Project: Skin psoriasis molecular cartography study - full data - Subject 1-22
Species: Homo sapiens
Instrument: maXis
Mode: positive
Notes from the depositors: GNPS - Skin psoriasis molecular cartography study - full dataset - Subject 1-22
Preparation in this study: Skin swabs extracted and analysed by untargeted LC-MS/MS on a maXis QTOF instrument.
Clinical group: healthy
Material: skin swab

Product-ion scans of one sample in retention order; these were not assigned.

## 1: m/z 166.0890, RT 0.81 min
87.0475, 7; 120.0809, 70; 121.0802, 8; 126.0851, 7; 143.9939, 12
149.0855, 3; 162.0047, 7; 166.0851, 100

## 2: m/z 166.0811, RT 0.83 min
82.0215, 15; 84.9588, 14; 120.0801, 100; 123.0791, 20; 125.9863, 12
131.0493, 13; 143.9970, 14; 149.0594, 17; 149.0995, 19; 161.9971, 19

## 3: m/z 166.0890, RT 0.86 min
103.0487, 11; 120.0793, 68; 162.0076, 19; 166.0881, 100

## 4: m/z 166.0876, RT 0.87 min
99.0482, 8; 107.0531, 6; 107.0839, 7; 120.0809, 91; 121.0847, 10
123.0836, 8; 143.9993, 9; 148.0854, 5; 162.0095, 18; 166.0876, 100

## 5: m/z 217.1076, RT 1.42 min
155.0684, 4; 166.9853, 3; 181.1212, 8; 182.1576, 2; 183.1034, 6
198.9387, 4; 199.1335, 4; 217.1049, 100

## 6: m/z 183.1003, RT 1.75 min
95.0841, 13; 110.1061, 9; 119.0649, 7; 123.0806, 7; 131.9691, 7
141.9565, 18; 159.9695, 47; 165.0826, 18; 177.9759, 7; 183.0986, 100

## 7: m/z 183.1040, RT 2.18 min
97.9704, 20; 97.9900, 21; 110.1017, 20; 111.0435, 22; 125.0592, 59
136.1184, 20; 137.0744, 20; 159.9675, 24; 165.0926, 48; 183.1008, 100

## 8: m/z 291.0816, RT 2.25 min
123.0415, 45; 124.0484, 17; 139.0387, 100; 163.0379, 14; 165.0553, 19
207.0657, 17; 246.1669, 11; 251.0250, 13; 286.0378, 10; 291.0838, 56

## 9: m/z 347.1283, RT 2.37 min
123.0436, 5; 170.0539, 6; 185.0815, 100; 186.0790, 11; 284.0215, 4
305.2455, 4; 328.1988, 4; 330.1219, 4; 345.1826, 3; 347.1263, 4

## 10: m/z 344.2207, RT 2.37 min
130.0842, 18; 143.0153, 16; 146.0897, 19; 185.0767, 25; 194.9086, 15
199.0401, 13; 227.0582, 12; 295.1002, 16; 327.2017, 100; 328.2047, 22

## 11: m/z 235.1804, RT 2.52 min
125.0311, 3; 152.0474, 16; 207.1227, 15; 235.1779, 100

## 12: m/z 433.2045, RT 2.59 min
123.0434, 11; 177.1166, 17; 179.0672, 11; 209.0753, 13; 265.1633, 14
303.0958, 19; 397.2409, 12; 415.2546, 100; 416.2562, 39; 433.2076, 87

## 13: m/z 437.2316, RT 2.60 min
209.0783, 13; 210.0843, 3; 213.1131, 5; 251.1183, 4; 251.1461, 5
289.0068, 5; 315.0751, 3; 383.1923, 4; 414.9783, 5; 437.2339, 100

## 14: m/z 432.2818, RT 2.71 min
104.0643, 10; 111.0587, 8; 133.0861, 15; 134.0866, 13; 221.1369, 11
303.0844, 9; 372.2284, 8; 415.2546, 100; 416.2584, 18; 432.2765, 40

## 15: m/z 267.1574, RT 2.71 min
171.1125, 11; 183.9980, 9; 205.0214, 5; 209.1402, 7; 231.1595, 9
247.1651, 7; 249.1440, 10; 251.1149, 6; 267.1548, 100

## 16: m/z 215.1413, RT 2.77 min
113.0785, 18; 151.9363, 19; 154.1205, 51; 155.1286, 26; 161.0946, 23
172.1343, 100; 172.1680, 5; 173.1359, 13; 196.1077, 20; 197.1285, 19

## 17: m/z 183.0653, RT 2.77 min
113.9652, 31; 131.9776, 31; 137.1038, 54; 140.0482, 24; 141.9620, 28
155.0726, 24; 159.9687, 74; 165.1000, 35; 177.9896, 53; 183.0689, 100

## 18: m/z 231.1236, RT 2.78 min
105.0354, 18; 168.0596, 13; 173.0592, 13; 175.0968, 11; 195.1022, 21
195.1490, 15; 207.0612, 10; 213.1157, 18; 214.1205, 11; 231.1204, 100

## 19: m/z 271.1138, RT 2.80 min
101.0557, 11; 173.0903, 11; 206.1690, 10; 235.1329, 9; 241.0975, 23
247.0220, 14; 248.0300, 18; 249.0628, 8; 253.0990, 8; 271.1108, 100

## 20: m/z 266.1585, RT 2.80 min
157.0874, 8; 167.0463, 11; 170.0736, 8; 173.0561, 11; 175.1147, 8
180.9906, 9; 191.1015, 11; 231.1236, 36; 237.0725, 8; 249.1067, 100

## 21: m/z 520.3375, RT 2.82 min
167.0710, 15; 221.1366, 17; 249.1098, 14; 267.9982, 12; 281.1325, 14
327.1990, 13; 503.3034, 39; 505.3003, 12; 505.3286, 12; 520.3395, 100

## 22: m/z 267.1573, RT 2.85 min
119.0817, 8; 131.0833, 9; 136.0643, 9; 172.0486, 7; 181.0066, 8
185.1330, 7; 187.0792, 10; 213.1184, 7; 249.1109, 100; 250.1144, 8

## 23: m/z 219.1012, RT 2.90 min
131.0824, 8; 133.0998, 12; 159.0780, 7; 169.0643, 8; 174.1293, 8
183.1419, 14; 189.0961, 17; 198.9350, 6; 202.1010, 8; 219.0992, 100

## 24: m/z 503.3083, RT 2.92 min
87.0417, 17; 89.0617, 52; 133.0827, 62; 146.0517, 18; 177.1094, 100
239.1513, 17; 273.0740, 18; 327.2013, 45; 383.2173, 21; 501.2033, 19

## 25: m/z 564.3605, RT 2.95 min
89.0610, 28; 133.0851, 25; 135.0920, 7; 177.1126, 11; 181.0449, 7
267.1584, 11; 336.1048, 7; 547.3319, 58; 548.3474, 16; 564.3635, 100

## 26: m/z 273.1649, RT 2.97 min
100.9884, 77; 107.0814, 64; 125.0992, 51; 149.0561, 50; 182.0764, 55
189.1284, 53; 190.1623, 43; 213.0173, 45; 219.1916, 37; 271.1553, 100

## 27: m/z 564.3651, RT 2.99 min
133.0863, 27; 163.0056, 8; 167.0721, 8; 283.1457, 8; 307.1520, 9
319.0415, 7; 335.0902, 7; 547.3299, 17; 548.3563, 17; 564.3616, 100

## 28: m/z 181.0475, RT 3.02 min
84.0473, 20; 89.0547, 17; 93.0726, 24; 131.9818, 23; 154.1273, 19
157.0746, 16; 165.1131, 14; 171.0801, 34; 171.9623, 15; 181.0484, 100

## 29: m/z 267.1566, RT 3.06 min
147.0834, 1; 200.0863, 1; 231.0977, 2; 231.1389, 2; 249.1127, 12
249.1464, 1; 250.1152, 2; 250.1450, 1; 251.1756, 2; 267.1554, 100

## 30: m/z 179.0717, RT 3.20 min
137.0641, 8; 143.0869, 8; 148.0502, 5; 161.0605, 14; 176.9770, 9
179.0703, 100

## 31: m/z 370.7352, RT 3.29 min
89.0581, 100; 102.0688, 16; 131.0672, 25; 133.0851, 86; 177.1121, 88
211.1702, 34; 221.1352, 38; 265.1635, 20; 283.1737, 19; 369.2163, 20

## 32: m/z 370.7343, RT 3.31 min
89.0579, 42; 133.0859, 100; 140.0801, 13; 177.1137, 26; 181.0519, 17
241.1112, 16; 274.1662, 14; 351.1432, 15; 353.2084, 14; 369.2089, 27

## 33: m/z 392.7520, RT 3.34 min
133.0851, 100; 134.0867, 19; 149.0170, 31; 228.1377, 14; 233.1194, 16
255.1050, 17; 283.1748, 17; 384.2491, 15; 391.1696, 17; 391.2113, 16

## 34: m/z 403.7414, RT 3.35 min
89.0605, 81; 133.0849, 100; 166.0884, 24; 177.1097, 92; 178.1175, 29
213.0360, 19; 233.0632, 27; 327.2079, 20; 393.2360, 25; 395.2287, 53

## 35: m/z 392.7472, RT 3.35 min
89.0587, 48; 133.0855, 100; 149.0582, 15; 155.1029, 14; 164.1071, 15
177.1094, 55; 221.1360, 16; 239.1459, 14; 252.1694, 17; 327.2079, 12

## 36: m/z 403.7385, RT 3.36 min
83.0848, 34; 89.0645, 51; 133.0858, 73; 134.0900, 33; 177.1107, 100
221.1429, 33; 284.1318, 31; 309.1822, 34; 362.0789, 29; 375.2111, 50

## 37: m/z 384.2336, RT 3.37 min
89.0616, 58; 133.0854, 100; 159.1223, 14; 177.1161, 25; 183.1476, 16
205.1398, 19; 221.1357, 35; 253.0191, 20; 327.1996, 19; 365.1928, 16

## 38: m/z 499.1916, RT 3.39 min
155.0391, 14; 171.0661, 12; 199.0968, 13; 214.8911, 18; 257.1990, 14
381.1218, 12; 493.2635, 12; 496.2086, 17; 497.1714, 25; 499.1886, 100

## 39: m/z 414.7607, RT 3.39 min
89.0610, 56; 133.0858, 38; 177.1144, 100; 195.1076, 26; 217.1037, 36
262.1393, 27; 263.0822, 31; 284.1582, 84; 335.0972, 27; 413.2090, 29

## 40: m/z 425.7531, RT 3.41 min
89.0545, 23; 133.0848, 100; 134.0910, 22; 166.0907, 16; 177.1182, 15
221.1403, 20; 243.1034, 17; 265.1559, 14; 277.1023, 15; 417.2421, 44

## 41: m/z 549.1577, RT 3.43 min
101.0268, 93; 133.0831, 100; 244.0640, 74; 262.1588, 91; 312.0715, 82
345.1122, 77; 377.1667, 82; 431.2216, 93; 490.0337, 72; 547.2856, 92

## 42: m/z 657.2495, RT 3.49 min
155.0668, 4; 181.0490, 100; 182.0535, 8; 199.0590, 12; 265.1411, 4
279.1324, 8; 295.0948, 5; 325.0909, 4; 343.1076, 40; 344.1028, 12

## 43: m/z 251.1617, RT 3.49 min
135.1198, 18; 191.0804, 11; 204.0492, 19; 209.0749, 13; 224.2863, 4
251.1619, 100

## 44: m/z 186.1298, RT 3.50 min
145.1018, 39; 162.0954, 6; 163.1120, 100; 181.0815, 22; 181.1243, 94
186.1271, 31

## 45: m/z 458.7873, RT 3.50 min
89.0590, 30; 133.0857, 100; 151.0743, 5; 155.0987, 7; 177.1114, 39
221.1401, 16; 239.1516, 6; 265.1669, 9; 283.1780, 7; 450.2676, 9

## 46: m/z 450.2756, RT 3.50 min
89.0586, 34; 115.0719, 9; 131.0678, 8; 133.0844, 100; 176.1014, 12
177.1110, 77; 180.1165, 9; 221.1352, 33; 265.1593, 8; 450.2697, 10

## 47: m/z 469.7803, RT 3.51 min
89.0582, 50; 133.0860, 100; 134.0899, 14; 177.1157, 43; 195.1172, 13
221.1383, 17; 277.0938, 14; 451.2740, 13; 461.2673, 15; 468.2446, 13

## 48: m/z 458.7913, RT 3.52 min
87.0431, 11; 89.0565, 10; 117.0943, 10; 133.0858, 100; 177.1119, 97
195.1263, 18; 221.1380, 19; 265.1661, 11; 279.0862, 10; 397.2442, 11

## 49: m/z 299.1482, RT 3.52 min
156.1125, 7; 223.1242, 7; 237.0940, 6; 245.1509, 7; 247.1433, 9
263.1241, 6; 265.1428, 9; 282.1408, 7; 283.1576, 12; 299.1490, 100

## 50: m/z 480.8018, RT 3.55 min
89.0602, 61; 131.0676, 9; 133.0853, 100; 134.0879, 10; 175.0975, 13
177.1104, 60; 199.1261, 11; 221.1415, 30; 265.1667, 13; 283.1677, 13

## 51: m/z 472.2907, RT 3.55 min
89.0597, 77; 91.0791, 9; 131.0745, 11; 133.0845, 100; 134.0881, 12
177.1093, 47; 199.1223, 10; 221.1389, 17; 239.1443, 15; 283.1724, 18

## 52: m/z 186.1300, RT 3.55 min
75.0265, 11; 102.9692, 8; 121.0683, 14; 127.0993, 11; 145.1022, 22
146.0991, 10; 161.1048, 8; 162.0902, 12; 163.1144, 100; 164.1164, 10

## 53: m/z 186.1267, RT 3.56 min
97.0326, 17; 119.8986, 5; 127.0774, 4; 127.0935, 15; 145.1028, 26
163.1155, 84; 164.1192, 28; 180.1080, 10; 181.1224, 20; 186.1303, 100

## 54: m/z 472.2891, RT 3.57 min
88.0459, 14; 89.0578, 46; 133.0845, 100; 177.1100, 78; 237.0419, 16
239.1474, 16; 287.1746, 12; 297.1939, 12; 301.0999, 17; 459.2777, 15

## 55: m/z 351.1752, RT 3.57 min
139.0201, 30; 235.0992, 100; 236.0987, 77; 250.1482, 29; 282.0931, 28
286.0697, 33; 317.1573, 32; 329.0232, 39; 349.1290, 33; 349.1664, 39

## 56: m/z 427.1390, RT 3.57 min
123.0458, 11; 151.1005, 11; 167.0757, 11; 175.1112, 10; 207.1027, 11
345.8228, 10; 393.2212, 12; 409.2155, 18; 425.2466, 16; 427.1351, 100

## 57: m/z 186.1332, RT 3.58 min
88.0223, 17; 118.9398, 10; 130.0462, 7; 145.1068, 8; 163.1163, 100
181.1254, 22; 186.1302, 77

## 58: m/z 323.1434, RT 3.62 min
81.0689, 13; 105.0688, 12; 115.0783, 12; 172.1234, 15; 192.1294, 11
265.1435, 16; 298.0654, 13; 309.9769, 13; 319.0490, 12; 323.1445, 100

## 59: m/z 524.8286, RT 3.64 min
89.0555, 14; 117.0911, 10; 133.0856, 100; 134.0877, 9; 177.1129, 52
221.1401, 26; 243.1485, 8; 265.1639, 13; 327.2004, 7; 397.2383, 7

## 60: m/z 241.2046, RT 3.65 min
99.0459, 27; 115.1103, 30; 123.1160, 81; 140.1431, 25; 145.0975, 21
165.1296, 22; 187.0666, 19; 189.0995, 22; 197.0451, 19; 241.2023, 100

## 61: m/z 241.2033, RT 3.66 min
100.0521, 15; 109.0675, 13; 123.1160, 16; 124.1216, 14; 195.0569, 14
203.1290, 15; 222.1118, 11; 223.1708, 17; 225.1178, 9; 241.2013, 100

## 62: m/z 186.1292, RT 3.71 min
83.0877, 14; 85.0330, 30; 96.9602, 10; 101.0441, 18; 117.9800, 13
145.1066, 12; 163.1138, 100; 164.1198, 16; 181.1299, 23; 181.9508, 14

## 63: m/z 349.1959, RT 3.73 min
95.0475, 9; 165.1253, 8; 195.1031, 8; 259.1509, 9; 264.0967, 7
289.1645, 8; 313.1648, 15; 331.1924, 9; 333.1328, 7; 349.1985, 100

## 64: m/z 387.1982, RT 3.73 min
89.0596, 15; 99.0416, 14; 131.0675, 14; 133.0894, 56; 177.1129, 29
215.1173, 14; 221.1367, 13; 283.1827, 13; 297.1277, 14; 387.1969, 100

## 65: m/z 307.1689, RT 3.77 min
107.0475, 29; 131.0498, 100; 133.0646, 43; 171.0185, 50; 173.0944, 68
209.0715, 23; 213.1291, 23; 237.0777, 20; 271.1558, 21; 307.1727, 86

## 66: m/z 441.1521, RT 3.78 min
177.0170, 18; 191.0944, 17; 206.0211, 14; 207.0996, 9; 299.0789, 9
300.1052, 11; 321.1201, 9; 391.2455, 10; 439.2508, 12; 441.1572, 100

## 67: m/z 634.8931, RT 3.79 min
89.0611, 34; 133.0867, 100; 177.1122, 69; 199.1337, 12; 201.1112, 11
221.1360, 12; 283.1762, 11; 327.1974, 12; 353.2166, 14; 397.2490, 20

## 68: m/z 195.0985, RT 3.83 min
83.0181, 74; 123.0804, 69; 125.0222, 44; 170.9635, 35; 172.9789, 28
177.0910, 100; 180.9934, 64

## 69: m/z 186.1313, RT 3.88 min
93.0356, 13; 124.0913, 10; 125.0219, 6; 146.1087, 6; 163.1136, 100
164.1163, 25; 181.1272, 17; 182.1245, 7; 183.1236, 7; 186.1287, 76

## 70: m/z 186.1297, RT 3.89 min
93.0353, 6; 97.0966, 4; 127.0947, 10; 145.1016, 18; 146.1004, 5
163.1154, 100; 165.1176, 10; 181.1246, 47; 182.1225, 6; 186.1313, 53

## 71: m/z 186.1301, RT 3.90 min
79.0231, 4; 89.0413, 4; 159.9540, 5; 163.1139, 65; 164.1169, 13
177.0204, 3; 181.1263, 27; 186.1311, 100

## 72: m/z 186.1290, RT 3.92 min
75.0260, 7; 97.9887, 7; 107.0523, 6; 119.9831, 7; 127.0957, 7
163.1132, 100; 163.9603, 5; 181.1227, 32; 182.1222, 6; 186.1292, 72

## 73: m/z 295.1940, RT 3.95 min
121.1071, 36; 127.1115, 33; 190.0726, 35; 191.1461, 33; 209.1222, 94
210.1141, 48; 233.1129, 37; 243.1322, 29; 277.1787, 49; 295.1897, 100

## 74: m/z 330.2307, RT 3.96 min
121.0950, 11; 184.0917, 13; 209.1178, 72; 239.2365, 13; 295.1920, 100
296.1984, 18; 297.0653, 13; 303.1237, 16; 308.2186, 12; 313.1917, 15

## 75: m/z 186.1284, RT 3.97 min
84.9619, 7; 99.0627, 9; 145.1025, 16; 146.1061, 6; 147.1009, 8
163.1141, 100; 164.1187, 10; 181.1240, 72; 182.1259, 17; 186.1312, 73

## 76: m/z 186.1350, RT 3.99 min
75.0277, 13; 79.0170, 5; 93.0360, 6; 95.0118, 5; 99.0620, 10
127.0896, 8; 163.1140, 100; 164.1191, 18; 165.1102, 5; 181.1248, 48

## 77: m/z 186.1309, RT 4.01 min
93.0354, 5; 128.0997, 5; 159.9670, 5; 163.1146, 100; 164.1146, 22
165.1155, 5; 181.1255, 75; 182.1271, 6; 183.1290, 6; 186.1302, 74

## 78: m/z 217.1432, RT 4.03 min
111.1246, 17; 153.1249, 4; 163.1071, 27; 183.0884, 6; 194.9807, 15
217.1402, 100

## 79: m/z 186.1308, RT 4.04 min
95.0156, 4; 99.9706, 5; 118.9405, 4; 127.0920, 7; 145.1047, 8
163.1140, 100; 164.1159, 8; 181.1261, 29; 182.1296, 9; 186.1301, 63

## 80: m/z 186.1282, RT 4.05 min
93.0355, 14; 95.0385, 6; 110.0698, 5; 119.9752, 6; 127.0915, 21
145.1005, 7; 163.1157, 89; 164.1185, 15; 181.1264, 20; 186.1301, 100

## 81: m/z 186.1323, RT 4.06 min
100.0595, 5; 113.0336, 5; 138.1516, 5; 145.1038, 27; 150.0624, 5
163.1146, 99; 164.1164, 19; 171.0978, 5; 181.1224, 22; 186.1307, 100

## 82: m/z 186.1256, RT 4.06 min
99.0613, 11; 107.0551, 5; 114.0890, 5; 121.0680, 6; 125.0579, 7
145.1043, 29; 147.1021, 5; 163.1147, 100; 164.1229, 16; 181.1253, 30

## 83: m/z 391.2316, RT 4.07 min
149.0184, 22; 171.0993, 22; 175.0991, 34; 231.1207, 52; 245.1409, 45
331.1448, 23; 355.2166, 76; 373.2202, 100; 374.2245, 40; 375.2464, 20

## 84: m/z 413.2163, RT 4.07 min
138.0634, 10; 168.1017, 13; 171.0993, 9; 217.0645, 10; 217.1273, 10
283.1521, 8; 311.2133, 14; 322.1788, 9; 379.2396, 9; 413.2117, 100

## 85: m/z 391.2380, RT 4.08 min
97.1016, 12; 129.0571, 12; 157.0844, 14; 203.1344, 11; 227.1295, 11
231.1177, 15; 243.1118, 12; 355.2117, 14; 373.2228, 100; 374.2242, 21

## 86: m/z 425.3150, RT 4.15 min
99.0765, 29; 117.0900, 41; 175.1340, 59; 197.0807, 23; 233.1746, 23
267.0552, 21; 285.0729, 19; 409.2192, 19; 423.0948, 25; 425.3092, 100

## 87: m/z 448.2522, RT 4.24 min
123.0808, 64; 133.0832, 100; 134.0929, 56; 165.0873, 43; 177.1184, 45
221.1370, 61; 227.1274, 81; 232.1301, 49; 413.2176, 80; 446.2728, 62

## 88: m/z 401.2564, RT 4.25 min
97.0623, 9; 99.0426, 10; 125.0952, 9; 170.0954, 10; 197.0444, 8
211.0996, 10; 213.1133, 15; 219.0533, 9; 223.0747, 9; 401.2568, 100

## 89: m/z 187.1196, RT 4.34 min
75.0262, 13; 107.0820, 13; 109.1032, 15; 145.1052, 11; 146.1039, 18
163.1160, 100; 169.0800, 12; 169.1246, 25; 181.1229, 12; 181.9544, 12

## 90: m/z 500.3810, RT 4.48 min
117.0904, 44; 134.0968, 17; 175.1361, 25; 177.1107, 18; 209.1629, 14
239.1174, 17; 292.2189, 20; 483.3498, 100; 484.3525, 13; 485.3365, 17

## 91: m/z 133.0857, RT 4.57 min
86.0967, 100; 126.9620, 18

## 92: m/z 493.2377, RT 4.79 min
133.0869, 15; 133.1058, 13; 212.1346, 21; 227.1265, 16; 249.1174, 16
267.1159, 15; 380.1781, 16; 455.2679, 16; 491.2957, 15; 493.2430, 100

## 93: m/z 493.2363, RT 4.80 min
126.0674, 22; 175.1300, 22; 220.0556, 23; 249.1046, 52; 293.2014, 22
331.1799, 17; 337.2248, 17; 459.2947, 19; 491.3089, 18; 493.2377, 100

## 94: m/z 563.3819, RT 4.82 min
133.0847, 9; 177.1101, 8; 231.1304, 4; 383.2023, 6; 401.2188, 8
461.1019, 5; 543.2717, 4; 561.2974, 5; 561.3380, 9; 563.3784, 100

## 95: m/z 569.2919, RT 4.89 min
91.0613, 12; 133.0895, 15; 146.0980, 10; 149.0945, 11; 177.1098, 20
221.1342, 16; 249.1132, 11; 381.1814, 11; 549.2890, 11; 569.2931, 100

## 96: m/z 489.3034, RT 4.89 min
123.0817, 12; 201.1564, 10; 229.1252, 9; 245.1396, 10; 323.2384, 9
329.1012, 10; 371.1786, 9; 469.2340, 10; 469.3188, 12; 489.3050, 100

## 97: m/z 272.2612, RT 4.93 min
97.9933, 7; 104.0738, 9; 149.0702, 7; 178.1735, 9; 213.0874, 8
213.1860, 6; 237.9698, 6; 253.2145, 8; 254.2393, 13; 272.2607, 100

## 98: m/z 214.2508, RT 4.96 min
152.0043, 14; 172.9589, 12; 198.1272, 12; 214.2535, 100

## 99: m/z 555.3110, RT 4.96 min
133.0879, 10; 185.1213, 8; 241.1253, 8; 247.0979, 11; 297.2156, 8
367.2039, 9; 381.2316, 14; 533.1088, 8; 553.1326, 8; 555.3163, 100

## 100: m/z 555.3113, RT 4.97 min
109.0625, 13; 131.0621, 11; 213.1126, 18; 311.1627, 11; 331.2035, 13
395.2091, 12; 409.2169, 12; 539.2788, 17; 553.2395, 11; 555.3139, 100

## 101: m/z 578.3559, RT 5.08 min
189.1165, 33; 210.0787, 33; 246.1289, 32; 373.2157, 79; 383.2074, 59
401.2184, 52; 525.3198, 54; 543.3226, 75; 561.3259, 100; 562.3333, 28

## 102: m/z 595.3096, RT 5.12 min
133.0863, 14; 135.0799, 9; 175.0940, 7; 209.0798, 13; 239.1472, 10
265.1584, 8; 405.2341, 7; 407.2081, 9; 593.3267, 23; 595.3113, 100

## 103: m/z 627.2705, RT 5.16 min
213.1151, 24; 227.1324, 32; 245.0707, 33; 277.0969, 21; 410.1568, 17
439.1679, 20; 457.1705, 21; 471.1995, 27; 625.3220, 16; 627.2672, 100

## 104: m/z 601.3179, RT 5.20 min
189.1108, 49; 227.1283, 83; 228.1321, 32; 337.2517, 21; 397.2290, 25
398.2268, 33; 413.2145, 70; 414.2286, 18; 583.3145, 100; 584.3271, 32

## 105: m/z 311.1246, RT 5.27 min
95.0816, 15; 137.1293, 12; 161.1015, 13; 164.0903, 15; 183.1757, 14
239.0839, 12; 292.2189, 16; 295.2289, 41; 309.2097, 13; 311.1289, 100

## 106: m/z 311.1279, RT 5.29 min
161.0960, 10; 165.1297, 16; 173.1201, 12; 193.1394, 7; 221.1960, 10
277.2175, 11; 294.2367, 10; 295.2273, 13; 309.2028, 9; 311.1290, 100

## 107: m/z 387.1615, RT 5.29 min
113.1283, 18; 119.0497, 46; 136.9151, 16; 172.9463, 29; 190.9544, 30
267.1259, 45; 293.2160, 23; 341.1280, 100; 359.1416, 51; 378.1471, 16

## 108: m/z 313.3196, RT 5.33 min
111.0785, 13; 123.0396, 15; 145.0790, 10; 184.2103, 11; 233.2302, 9
265.0764, 11; 268.2638, 100; 269.2627, 30; 279.2377, 14; 313.3180, 80

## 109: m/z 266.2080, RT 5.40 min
139.1487, 8; 151.1105, 9; 167.1054, 9; 181.0961, 8; 201.1624, 11
225.1704, 12; 249.1422, 9; 251.1803, 9; 262.9162, 5; 266.2112, 100

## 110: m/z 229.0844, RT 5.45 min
151.0154, 9; 151.0334, 23; 168.0719, 13; 197.0453, 9; 229.0830, 100

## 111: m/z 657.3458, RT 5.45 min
208.1014, 24; 227.1316, 62; 251.1710, 21; 397.2245, 47; 398.2223, 30
469.2386, 100; 470.2509, 38; 624.3400, 27; 639.3300, 37; 654.3790, 20

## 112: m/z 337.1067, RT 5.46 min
101.0598, 12; 127.1494, 13; 151.0950, 17; 259.2251, 11; 279.1267, 12
321.2742, 11; 327.2602, 11; 335.1756, 10; 335.2160, 17; 337.1041, 100

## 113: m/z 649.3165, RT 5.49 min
219.1361, 8; 249.1083, 11; 251.1011, 8; 380.1771, 8; 424.2226, 9
461.2166, 7; 475.2300, 9; 584.3257, 12; 591.2802, 8; 649.3225, 100

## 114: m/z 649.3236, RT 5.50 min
201.1097, 10; 213.1115, 10; 214.9708, 12; 249.1147, 11; 321.1329, 13
379.1522, 22; 461.2058, 16; 517.3462, 11; 613.3476, 11; 649.3210, 100

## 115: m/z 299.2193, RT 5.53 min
123.0429, 2; 142.0864, 2; 211.2073, 2; 240.2287, 4; 262.0602, 2
264.2590, 3; 269.2089, 2; 282.2792, 25; 283.2820, 2; 299.2181, 100

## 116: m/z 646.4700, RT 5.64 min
89.0597, 6; 131.0667, 3; 133.0849, 12; 177.1115, 8; 221.1327, 4
317.1610, 3; 347.2770, 3; 629.4483, 14; 630.4524, 7; 646.4752, 100

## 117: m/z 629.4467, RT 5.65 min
113.0569, 11; 178.1089, 19; 199.1283, 19; 215.2083, 42; 221.1415, 15
401.2383, 13; 415.2295, 12; 575.3244, 12; 626.3499, 12; 629.4479, 100

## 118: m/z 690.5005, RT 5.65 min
133.0852, 11; 171.1718, 5; 177.1091, 13; 215.2106, 5; 221.1427, 6
275.0553, 5; 671.3952, 5; 673.4696, 15; 674.4774, 6; 690.4997, 100
